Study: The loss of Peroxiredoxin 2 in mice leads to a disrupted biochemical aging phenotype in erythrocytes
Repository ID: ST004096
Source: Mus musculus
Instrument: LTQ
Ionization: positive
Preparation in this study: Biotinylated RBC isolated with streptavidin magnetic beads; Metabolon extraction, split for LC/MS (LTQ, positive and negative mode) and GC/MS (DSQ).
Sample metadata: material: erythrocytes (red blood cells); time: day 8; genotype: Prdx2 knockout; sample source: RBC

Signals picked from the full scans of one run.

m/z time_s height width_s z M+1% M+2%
105.0 32 7.9e4 4 - - -
150.9 33 1.4e5 4 - - -
147.1 34 2.3e5 3 1 11 -
133.1 34 7.2e4 3 1 14 -
378.8 36 9.0e4 4 - - -
446.7 36 8.3e4 4 1 9 10
326.7 38 3.0e5 4 - - -
462.7 38 1.6e5 5 1 15 16
546.6 38 1.6e5 4 1 17 30
125.0 38 8.3e4 3 - - -
107.0 38 8.1e5 4 1 2 10
190.8 38 7.8e5 3 - - -
123.0 38 5.4e5 3 - - -
168.8 38 3.6e5 3 - - -
258.8 38 3.4e5 4 1 5 19
242.9 38 2.8e5 4 - - -
342.7 38 2.5e5 3 1 11 29
274.8 38 2.3e5 3 1 6 25
152.9 38 2.2e5 3 - - -
207.0 38 2.1e5 3 1 12 -
410.7 38 2.1e5 4 - - -
310.8 38 2.1e5 4 1 7 -
478.7 38 2.0e5 4 1 11 28
494.6 38 2.0e5 3 1 12 29
159.0 38 1.6e5 5 - - -
562.6 38 1.5e5 3 1 18 -
630.5 38 1.4e5 4 1 25 29
614.5 38 1.3e5 4 1 17 28
426.7 38 1.3e5 3 - - -
646.5 38 1.2e5 3 1 17 -
358.7 38 1.2e5 3 - - -
698.5 38 1.0e5 3 1 32 -
193.0 38 9.6e4 3 1 15 -
530.7 38 9.5e4 4 1 15 17
578.5 38 9.2e4 3 1 18 -
714.4 38 9.1e4 3 1 29 -
682.6 38 8.1e4 4 - - -
598.6 38 8.0e4 4 1 17 -
766.5 38 8.0e4 3 - - -
189.2 38 1.6e6 2 - - -
227.0 38 2.0e5 4 - - -
104.1 39 1.3e6 1 1 6 29
175.0 39 6.3e5 4 - - -
246.2 39 8.8e4 1 - - -
134.1 40 1.3e5 3 - - -
133.1 40 1.0e5 2 - - -
185.1 40 9.4e4 2 - - -
147.1 40 3.6e6 2 1 9 1
120.1 40 1.7e5 2 - - -
205.1 40 7.5e5 3 1 9 -
210.1 40 5.8e5 2 - - -
226.1 40 5.3e5 2 - - -
397.0 40 2.2e5 2 1 12 -
204.2 40 1.2e5 3 - - -
277.1 40 1.2e5 2 - - -
396.1 40 9.8e4 25 - - -
209.2 40 8.3e4 2 - - -
225.2 40 7.2e4 2 - - -
285.9 41 2.0e6 2 1 7 3
258.1 41 4.4e5 2 1 10 -
187.9 41 1.2e5 3 - - -
472.7 41 1.1e5 2 1 16 7
162.2 41 1.1e5 2 - - -
268.1 41 8.6e4 2 1 15 12
131.0 41 7.5e4 2 - - -
170.1 41 5.3e5 3 1 14 4
285.0 41 2.4e5 3 - - -
374.9 41 1.5e5 2 1 12 5
357.0 42 4.2e5 2 1 16 8
201.9 42 2.5e5 2 - - -
339.1 42 1.9e5 3 1 17 7
152.1 42 1.8e5 3 - - -
176.1 42 1.7e5 2 - - -
356.1 42 1.5e5 3 - - -
118.1 42 4.6e5 3 1 9 -
169.2 42 1.8e5 4 - - -
146.1 44 1.2e5 2 - - -
132.1 44 4.2e5 2 - - -
374.1 44 1.1e5 3 - - -
116.1 46 2.8e5 2 - - -
230.1 48 3.6e5 3 1 11 6
457.1 48 2.0e5 3 1 23 28
335.0 50 9.4e4 2 - - -
160.1 54 5.3e5 2 1 10 -
118.1 61 1.5e5 2 - - -
204.1 63 1.6e6 2 1 11 1
170.1 65 9.1e6 2 1 9 1
338.8 65 3.0e5 2 1 17 4
348.1 66 2.8e5 2 1 13 6
153.1 68 3.1e7 2 1 6 5
304.8 68 6.2e5 2 1 17 7
304.1 68 2.3e5 2 - - -
338.0 68 2.3e5 2 - - -
150.1 68 4.8e5 2 - - -
308.1 70 9.9e6 1 1 11 6
614.8 70 6.3e5 1 1 26 11
921.7 70 1.5e5 1 - - -
123.1 70 4.7e5 2 - - -
137.1 71 4.8e5 2 - - -
664.0 74 1.7e6 2 1 26 6
